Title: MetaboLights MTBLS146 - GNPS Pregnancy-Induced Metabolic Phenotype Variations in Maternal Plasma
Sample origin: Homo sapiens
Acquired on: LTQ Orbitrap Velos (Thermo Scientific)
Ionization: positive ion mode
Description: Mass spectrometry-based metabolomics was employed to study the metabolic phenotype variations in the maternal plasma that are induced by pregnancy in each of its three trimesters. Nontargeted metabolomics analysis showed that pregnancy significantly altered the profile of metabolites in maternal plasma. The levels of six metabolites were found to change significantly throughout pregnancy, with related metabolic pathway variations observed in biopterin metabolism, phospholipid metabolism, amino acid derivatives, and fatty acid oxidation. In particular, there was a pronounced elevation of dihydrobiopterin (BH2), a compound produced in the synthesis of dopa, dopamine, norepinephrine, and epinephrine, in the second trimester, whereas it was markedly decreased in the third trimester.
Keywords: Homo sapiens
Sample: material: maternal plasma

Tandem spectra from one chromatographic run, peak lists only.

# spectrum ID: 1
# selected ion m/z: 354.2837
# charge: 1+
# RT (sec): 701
mass/charge	norm. int.
103.080	1000
175.057	836
337.157	233

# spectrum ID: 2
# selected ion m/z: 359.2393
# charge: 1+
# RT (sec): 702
mass/charge	norm. int.
167.134	128
185.108	335
247.217	46
259.205	45
285.101	45
299.008	1000
303.265	88
313.196	179
315.242	99
317.254	66
323.342	82
327.272	409
328.386	48
329.201	51
331.241	70
340.394	240
341.327	484
342.324	78

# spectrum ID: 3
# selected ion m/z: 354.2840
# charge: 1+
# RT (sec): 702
mass/charge	norm. int.
103.123	1000
175.069	835
336.676	66
337.335	156

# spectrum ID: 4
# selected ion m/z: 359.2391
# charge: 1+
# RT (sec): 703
mass/charge	norm. int.
185.090	310
222.223	33
247.212	54
259.296	38
285.181	93
288.232	36
299.115	1000
301.280	94
303.192	81
311.389	34
313.287	188
315.258	119
316.310	44
317.218	58
323.316	45
327.307	475
331.353	73
341.345	666

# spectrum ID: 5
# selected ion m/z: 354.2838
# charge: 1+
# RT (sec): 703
mass/charge	norm. int.
103.082	1000
175.094	833
337.303	196

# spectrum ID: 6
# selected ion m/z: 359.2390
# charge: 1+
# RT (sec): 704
mass/charge	norm. int.
167.171	79
185.202	228
208.905	50
247.234	57
285.240	40
291.214	46
297.299	51
299.054	1000
301.214	28
303.311	107
313.228	185
315.272	79
323.283	58
327.209	400
329.229	35
331.257	36
341.309	533
342.398	33

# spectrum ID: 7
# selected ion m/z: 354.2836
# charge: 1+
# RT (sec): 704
mass/charge	norm. int.
103.107	1000
175.073	839
337.293	209

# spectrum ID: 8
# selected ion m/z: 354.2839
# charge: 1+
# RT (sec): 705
mass/charge	norm. int.
103.119	1000
175.101	788
337.340	200

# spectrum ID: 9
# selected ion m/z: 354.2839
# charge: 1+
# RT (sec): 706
mass/charge	norm. int.
103.130	1000
175.107	818
337.298	187

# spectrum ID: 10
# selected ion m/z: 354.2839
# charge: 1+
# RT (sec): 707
mass/charge	norm. int.
103.102	1000
175.090	877
337.298	218

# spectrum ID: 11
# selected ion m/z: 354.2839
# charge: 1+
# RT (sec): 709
mass/charge	norm. int.
103.084	1000
175.067	850
336.681	69
337.324	177

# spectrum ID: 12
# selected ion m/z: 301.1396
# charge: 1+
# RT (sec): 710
mass/charge	norm. int.
171.084	140
201.101	65
217.153	90
241.275	169
244.179	68
245.164	1000
255.222	284
256.241	67
257.201	175
258.267	77
259.278	96
269.155	383
270.196	94
271.163	77
272.260	151
273.237	86
282.306	113
283.287	915

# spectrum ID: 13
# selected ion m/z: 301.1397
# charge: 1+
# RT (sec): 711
mass/charge	norm. int.
170.956	133
189.126	65
199.247	52
213.151	81
217.227	54
241.201	104
244.298	57
245.137	1000
255.215	293
256.164	114
257.232	187
258.266	52
259.305	62
269.210	270
271.168	70
272.222	169
273.297	106
283.306	849

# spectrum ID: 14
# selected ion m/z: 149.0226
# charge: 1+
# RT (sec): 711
mass/charge	norm. int.
85.093	32
107.133	161
116.984	1000
118.951	262
120.000	41
121.141	787
131.140	97
132.091	22
134.829	51
144.954	27

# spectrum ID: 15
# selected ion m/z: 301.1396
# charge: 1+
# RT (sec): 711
mass/charge	norm. int.
171.096	69
189.120	50
213.244	54
217.185	72
227.151	68
241.300	67
245.066	1000
255.268	195
257.152	216
258.237	87
269.175	265
271.076	56
272.253	129
273.234	84
282.305	102
283.287	779
285.267	114
287.226	55

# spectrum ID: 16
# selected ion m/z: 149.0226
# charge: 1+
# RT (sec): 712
mass/charge	norm. int.
85.085	23
117.118	839
118.983	244
120.062	22
121.052	1000
129.104	28
131.137	43
132.056	37

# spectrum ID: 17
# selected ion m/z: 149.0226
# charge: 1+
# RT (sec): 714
mass/charge	norm. int.
85.063	56
105.107	59
116.985	798
118.913	393
121.071	1000
122.100	52
128.902	32
130.102	25
131.092	82

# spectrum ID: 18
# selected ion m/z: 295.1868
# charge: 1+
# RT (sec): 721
mass/charge	norm. int.
171.177	37
183.064	631
218.869	46
232.902	1000
233.916	38
237.101	32
239.193	29
249.186	51
250.916	122
252.113	36
253.250	29
259.309	56
263.260	206
264.188	34
265.106	107
267.331	52
276.274	31
277.298	528

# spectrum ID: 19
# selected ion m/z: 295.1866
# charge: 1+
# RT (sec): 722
mass/charge	norm. int.
169.218	22
179.224	24
183.064	1000
199.116	25
203.125	22
218.953	46
223.177	22
225.080	29
232.924	787
233.909	27
235.222	40
251.131	81
253.321	28
254.287	39
263.293	185
265.129	122
267.218	107
277.311	525

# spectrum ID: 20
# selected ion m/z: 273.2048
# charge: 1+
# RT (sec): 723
mass/charge	norm. int.
111.037	39
129.079	46
143.065	785
161.059	1000
230.160	23
241.155	179
243.149	24
255.211	44

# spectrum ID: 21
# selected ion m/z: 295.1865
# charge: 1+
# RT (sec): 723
mass/charge	norm. int.
149.197	29
183.087	1000
184.087	52
202.916	25
219.053	36
223.081	31
232.932	894
238.284	61
250.213	39
250.979	47
252.243	46
253.292	42
263.249	172
264.249	62
265.087	55
267.153	39
277.299	345
280.296	23

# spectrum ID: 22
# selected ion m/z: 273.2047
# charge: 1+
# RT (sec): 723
mass/charge	norm. int.
111.110	41
129.071	56
143.080	723
161.090	1000
228.265	22
241.246	169
255.279	29

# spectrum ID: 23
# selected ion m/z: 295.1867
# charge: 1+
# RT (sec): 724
mass/charge	norm. int.
183.079	1000
198.056	25
211.249	25
219.012	24
223.149	24
232.915	628
233.973	50
237.188	21
238.239	49
245.276	28
250.186	24
251.083	71
263.283	225
264.156	24
265.199	109
277.338	308

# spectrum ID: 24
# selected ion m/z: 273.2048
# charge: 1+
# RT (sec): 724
mass/charge	norm. int.
111.128	42
129.133	45
143.101	809
161.060	1000
227.126	21
228.086	24
229.182	20
230.164	28
241.120	179
245.067	24
255.289	26

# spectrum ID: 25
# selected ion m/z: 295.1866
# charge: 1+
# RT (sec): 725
mass/charge	norm. int.
161.199	24
163.201	21
179.187	25
183.028	1000
197.180	24
211.193	28
218.984	57
232.926	957
233.960	25
239.244	29
245.256	35
251.231	89
252.300	28
263.292	328
265.181	85
266.319	24
267.285	58
279.289	53

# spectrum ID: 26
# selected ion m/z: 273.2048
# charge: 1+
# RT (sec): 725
mass/charge	norm. int.
111.134	25
129.015	64
143.023	726
161.048	1000
229.251	23
230.153	24
241.121	158

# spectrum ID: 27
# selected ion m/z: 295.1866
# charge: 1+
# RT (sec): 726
mass/charge	norm. int.
165.154	41
183.009	932
197.153	26
207.208	33
211.147	32
219.044	28
232.863	1000
233.937	39
237.213	40
240.292	29
253.310	40
259.251	48
263.079	217
264.109	73
265.060	70
267.233	69
277.252	282
280.294	62

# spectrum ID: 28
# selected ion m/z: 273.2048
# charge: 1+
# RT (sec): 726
mass/charge	norm. int.
111.086	25
129.162	72
143.095	779
161.075	1000
228.185	23
229.165	27
230.153	25
241.224	152
255.313	22

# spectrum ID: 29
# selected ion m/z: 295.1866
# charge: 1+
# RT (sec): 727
mass/charge	norm. int.
183.063	782
219.000	31
220.117	20
232.886	1000
233.924	66
238.264	46
239.206	25
251.196	117
253.222	29
258.908	41
262.321	66
263.233	224
264.244	86
265.083	84
268.241	31
277.259	328
280.333	48

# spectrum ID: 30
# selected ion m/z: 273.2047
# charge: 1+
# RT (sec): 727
mass/charge	norm. int.
129.096	71
143.063	756
161.085	1000
228.147	20
229.170	23
230.215	46
241.118	169
255.260	36

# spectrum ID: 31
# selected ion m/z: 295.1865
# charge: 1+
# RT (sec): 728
mass/charge	norm. int.
153.181	26
183.053	798
199.213	31
211.185	26
221.236	28
232.901	1000
233.971	47
238.210	35
251.079	69
252.146	32
263.115	297
264.189	58
265.139	163
267.245	52
277.265	246
279.287	27
280.251	59
286.719	28

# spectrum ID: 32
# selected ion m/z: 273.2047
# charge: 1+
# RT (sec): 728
mass/charge	norm. int.
111.114	35
129.046	60
143.075	748
161.035	1000
215.096	28
227.164	33
228.271	51
229.111	24
230.129	39
241.208	144
243.001	26
245.127	30
255.310	41

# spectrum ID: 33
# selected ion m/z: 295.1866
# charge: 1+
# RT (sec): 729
mass/charge	norm. int.
165.075	22
183.044	708
218.949	27
221.211	28
232.905	1000
233.971	63
235.269	39
237.207	25
241.183	23
245.248	26
249.259	30
251.081	134
252.198	72
262.256	55
265.082	131
266.081	27
267.303	67
279.248	34

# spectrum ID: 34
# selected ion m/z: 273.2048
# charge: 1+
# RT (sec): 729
mass/charge	norm. int.
111.141	30
129.097	64
143.058	687
161.071	1000
215.223	27
227.218	26
228.142	46
229.161	21
230.185	29
241.247	157
243.053	21
245.183	25
255.208	32

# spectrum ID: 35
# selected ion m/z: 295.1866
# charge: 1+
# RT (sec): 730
mass/charge	norm. int.
183.070	754
218.871	49
232.909	1000
233.954	46
237.239	38
241.250	44
249.211	24
251.038	88
253.276	60
254.308	51
259.303	30
263.250	157
264.188	63
265.105	125
266.319	23
267.306	41
277.273	275
280.350	36

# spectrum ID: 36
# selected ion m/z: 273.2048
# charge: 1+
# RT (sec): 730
mass/charge	norm. int.
111.084	40
129.168	81
143.104	826
161.082	1000
228.149	35
229.208	30
230.221	28
240.250	20
241.197	152
243.110	27
245.182	21
255.229	30

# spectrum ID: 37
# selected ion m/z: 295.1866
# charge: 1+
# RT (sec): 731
mass/charge	norm. int.
183.113	578
218.973	30
232.939	1000
234.040	70
237.232	31
249.255	39
251.080	50
252.225	42
254.283	30
259.144	31
263.286	136
264.203	27
265.111	103
266.255	54
276.309	23
277.328	257
279.225	38
280.346	38

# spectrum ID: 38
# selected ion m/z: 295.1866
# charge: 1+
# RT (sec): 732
mass/charge	norm. int.
183.039	543
218.896	52
223.180	28
232.880	1000
234.015	70
238.249	26
239.284	26
245.207	36
251.160	99
252.206	26
263.221	199
264.175	67
265.093	129
266.300	61
267.300	117
277.264	420
279.332	27
280.328	35

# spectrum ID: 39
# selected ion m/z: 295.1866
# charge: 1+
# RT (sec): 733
mass/charge	norm. int.
183.030	497
211.133	24
218.932	32
221.197	23
224.938	25
232.869	1000
233.885	66
238.135	24
251.159	90
252.098	34
262.329	31
263.256	176
264.307	54
265.090	123
266.192	35
267.247	56
277.287	249
280.254	21

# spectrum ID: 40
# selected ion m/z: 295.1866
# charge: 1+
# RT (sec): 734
mass/charge	norm. int.
183.046	408
218.913	28
223.028	28
232.855	1000
233.880	63
234.968	24
238.179	26
250.934	88
252.267	28
258.954	22
263.317	100
265.088	56
266.251	47
267.231	48
277.278	168
278.340	41
280.244	21

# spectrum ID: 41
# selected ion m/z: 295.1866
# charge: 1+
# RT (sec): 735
mass/charge	norm. int.
183.079	321
218.960	34
225.277	21
232.872	1000
233.932	30
238.279	22
249.290	34
250.857	101
252.199	34
263.316	91
264.215	41
265.163	80
267.257	33
277.312	192

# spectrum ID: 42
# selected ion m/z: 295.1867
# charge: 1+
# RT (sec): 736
mass/charge	norm. int.
183.058	390
197.141	35
218.865	34
223.028	24
232.852	1000
233.906	56
235.175	39
250.247	23
251.101	86
252.122	39
262.244	26
263.222	158
264.284	37
265.143	92
267.142	40
277.288	228
279.279	24
280.311	23

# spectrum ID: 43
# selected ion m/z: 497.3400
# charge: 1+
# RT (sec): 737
mass/charge	norm. int.
185.173	35
478.655	1000
479.579	593

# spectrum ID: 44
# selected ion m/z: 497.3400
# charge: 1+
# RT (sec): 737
mass/charge	norm. int.
185.123	38
478.664	1000
479.515	565

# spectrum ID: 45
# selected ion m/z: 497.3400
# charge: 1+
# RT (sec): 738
mass/charge	norm. int.
185.101	32
478.684	1000
479.409	286

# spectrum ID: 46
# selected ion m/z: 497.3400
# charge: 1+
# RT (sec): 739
mass/charge	norm. int.
184.103	1000
185.094	80
479.376	697
479.981	36

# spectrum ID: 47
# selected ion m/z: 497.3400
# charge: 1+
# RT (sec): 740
mass/charge	norm. int.
185.115	57
479.545	1000

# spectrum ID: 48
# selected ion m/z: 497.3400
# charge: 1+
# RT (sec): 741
mass/charge	norm. int.
185.116	35
478.672	1000

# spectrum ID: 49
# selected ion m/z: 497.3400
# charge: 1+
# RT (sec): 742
mass/charge	norm. int.
185.119	35
478.664	1000
479.455	447

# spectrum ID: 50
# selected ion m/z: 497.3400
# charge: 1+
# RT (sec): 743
mass/charge	norm. int.
184.076	1000
185.033	89
479.334	816
479.984	42

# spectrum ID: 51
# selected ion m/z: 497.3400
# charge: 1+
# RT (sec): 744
mass/charge	norm. int.
185.120	35
478.665	1000
479.516	573

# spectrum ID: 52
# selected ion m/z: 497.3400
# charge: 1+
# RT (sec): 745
mass/charge	norm. int.
185.081	64
479.546	1000

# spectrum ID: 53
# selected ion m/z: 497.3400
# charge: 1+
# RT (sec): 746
mass/charge	norm. int.
185.070	95
479.363	1000

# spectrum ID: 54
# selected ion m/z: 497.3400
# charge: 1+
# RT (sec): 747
mass/charge	norm. int.
185.099	32
478.681	1000
479.399	284

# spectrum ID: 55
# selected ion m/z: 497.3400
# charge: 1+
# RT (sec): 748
mass/charge	norm. int.
184.103	284
185.086	29
478.584	1000
479.355	298

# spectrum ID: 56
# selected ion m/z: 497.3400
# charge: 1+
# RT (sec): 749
mass/charge	norm. int.
185.116	32
478.659	1000
479.398	295

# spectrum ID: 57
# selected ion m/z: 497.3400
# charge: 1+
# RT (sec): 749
mass/charge	norm. int.
184.087	1000
185.056	81
479.368	969

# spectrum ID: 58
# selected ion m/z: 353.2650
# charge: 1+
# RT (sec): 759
mass/charge	norm. int.
163.124	115
189.221	92
213.040	118
281.199	164
293.042	771
296.244	97
297.195	284
307.185	393
308.380	604
309.214	405
310.365	296
311.156	430
321.289	479
322.972	772
324.857	600
335.388	1000
338.205	113
339.251	143

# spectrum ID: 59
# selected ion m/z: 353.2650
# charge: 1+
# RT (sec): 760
mass/charge	norm. int.
164.146	111
181.129	151
255.136	122
267.750	115
279.146	161
281.231	128
293.151	582
295.301	216
308.377	174
309.206	350
311.225	317
320.210	367
321.354	241
322.985	627
325.081	434
327.226	112
331.072	118
335.312	1000

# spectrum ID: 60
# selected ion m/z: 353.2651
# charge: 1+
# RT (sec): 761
mass/charge	norm. int.
279.248	325
292.975	808
294.217	329
295.270	252
297.353	333
307.280	282
308.228	544
309.146	541
310.300	250
311.134	412
321.389	718
322.226	195
323.014	531
325.101	394
335.327	1000
336.375	397
338.413	171
351.339	258

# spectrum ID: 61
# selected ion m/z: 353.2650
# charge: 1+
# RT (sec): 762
mass/charge	norm. int.
176.147	131
281.328	199
291.216	311
293.010	1000
294.192	266
297.282	134
307.376	241
308.274	342
309.220	449
310.834	412
320.353	589
321.338	229
322.332	149
323.150	472
324.941	772
334.712	179
338.335	163
349.332	134

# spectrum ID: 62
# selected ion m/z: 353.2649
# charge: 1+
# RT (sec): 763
mass/charge	norm. int.
175.104	151
203.154	152
279.195	155
281.338	215
293.230	860
296.781	177
306.322	236
307.353	213
308.384	411
309.110	682
310.258	236
311.061	311
320.395	420
321.232	805
322.979	892
325.124	550
334.386	349
335.369	1000

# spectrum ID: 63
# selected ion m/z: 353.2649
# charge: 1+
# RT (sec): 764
mass/charge	norm. int.
177.230	129
279.268	209
281.239	157
283.284	184
293.107	1000
294.268	127
297.266	304
307.385	540
308.293	302
309.236	531
310.376	452
311.225	240
320.381	487
321.260	616
322.344	273
323.204	578
325.120	923
343.411	127

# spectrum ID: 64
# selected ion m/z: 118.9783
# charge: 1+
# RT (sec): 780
mass/charge	norm. int.
73.096	53
86.981	182
88.939	1000
89.996	23
91.092	143
105.088	44

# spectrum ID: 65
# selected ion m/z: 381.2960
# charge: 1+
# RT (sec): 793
mass/charge	norm. int.
235.216	224
269.061	343
283.306	179
291.198	327
297.210	205
307.309	165
319.284	251
321.276	675
325.094	659
335.297	381
336.306	949
337.334	384
338.298	209
349.361	993
350.275	160
351.321	166
353.341	224
363.394	1000

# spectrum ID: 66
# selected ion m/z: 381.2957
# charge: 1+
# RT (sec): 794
mass/charge	norm. int.
211.191	159
268.882	198
283.199	183
291.239	328
309.353	143
319.154	148
320.100	156
321.349	419
324.170	219
325.104	328
327.306	156
335.154	363
349.296	513
350.310	193
363.393	1000
365.216	125
367.307	192
372.254	305

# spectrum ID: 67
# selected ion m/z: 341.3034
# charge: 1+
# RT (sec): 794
mass/charge	norm. int.
103.080	33
109.108	268
111.138	168
123.132	218
125.116	52
137.126	142
151.150	70
165.206	48
179.163	35
187.120	43
201.161	44
215.199	58
229.216	36
249.282	108
267.290	272
285.340	1000
295.229	35
309.251	42

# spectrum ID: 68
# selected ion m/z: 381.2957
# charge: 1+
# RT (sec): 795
mass/charge	norm. int.
210.055	120
213.203	101
269.317	91
283.346	156
291.223	173
321.234	673
323.146	165
324.351	91
325.292	209
335.401	451
336.265	853
337.655	138
338.360	95
339.304	179
349.352	1000
350.252	113
351.277	288
353.355	141

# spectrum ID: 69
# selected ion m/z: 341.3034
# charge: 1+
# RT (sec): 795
mass/charge	norm. int.
103.115	147
109.142	1000
123.142	888
125.126	187
137.170	560
151.191	343
153.131	109
165.188	193
173.117	188
179.205	103
187.162	151
193.174	111
201.138	175
215.259	182
249.301	364
265.280	102
309.318	113
323.358	96

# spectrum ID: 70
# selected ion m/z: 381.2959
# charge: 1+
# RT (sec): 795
mass/charge	norm. int.
210.787	169
247.222	218
251.197	212
269.034	253
283.313	416
319.110	214
321.357	909
325.362	224
336.314	694
338.080	164
338.895	367
348.277	226
349.351	656
351.317	214
363.338	1000
364.349	184
365.437	194
372.375	629

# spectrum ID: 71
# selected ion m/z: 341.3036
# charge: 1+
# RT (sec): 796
mass/charge	norm. int.
103.096	129
111.133	757
123.142	916
125.145	215
135.165	111
137.158	627
151.196	298
153.080	114
165.164	213
173.204	154
187.038	201
193.182	124
201.135	261
215.204	210
229.237	114
249.290	410
267.313	1000
309.311	121

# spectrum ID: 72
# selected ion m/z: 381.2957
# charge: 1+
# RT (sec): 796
mass/charge	norm. int.
167.069	169
183.110	137
216.167	194
229.198	197
269.053	144
283.247	529
291.235	271
320.094	168
321.280	1000
335.328	649
337.336	141
345.352	145
350.033	226
353.257	184
362.211	224
363.399	975
366.324	153
372.953	170

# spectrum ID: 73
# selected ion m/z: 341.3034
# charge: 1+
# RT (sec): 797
mass/charge	norm. int.
103.085	33
109.128	271
111.132	181
123.115	244
125.116	47
137.139	146
151.143	84
173.165	37
187.081	63
193.222	31
201.139	51
215.175	42
229.192	32
249.280	99
265.265	29
267.331	276
285.342	1000
309.299	43

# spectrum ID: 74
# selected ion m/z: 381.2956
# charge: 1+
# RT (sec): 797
mass/charge	norm. int.
142.106	101
179.223	185
185.198	192
269.222	216
305.286	111
309.335	143
319.149	193
321.269	1000
322.187	385
325.363	324
335.370	383
336.304	493
349.261	708
350.884	104
354.293	111
363.249	439
364.723	144
372.335	388
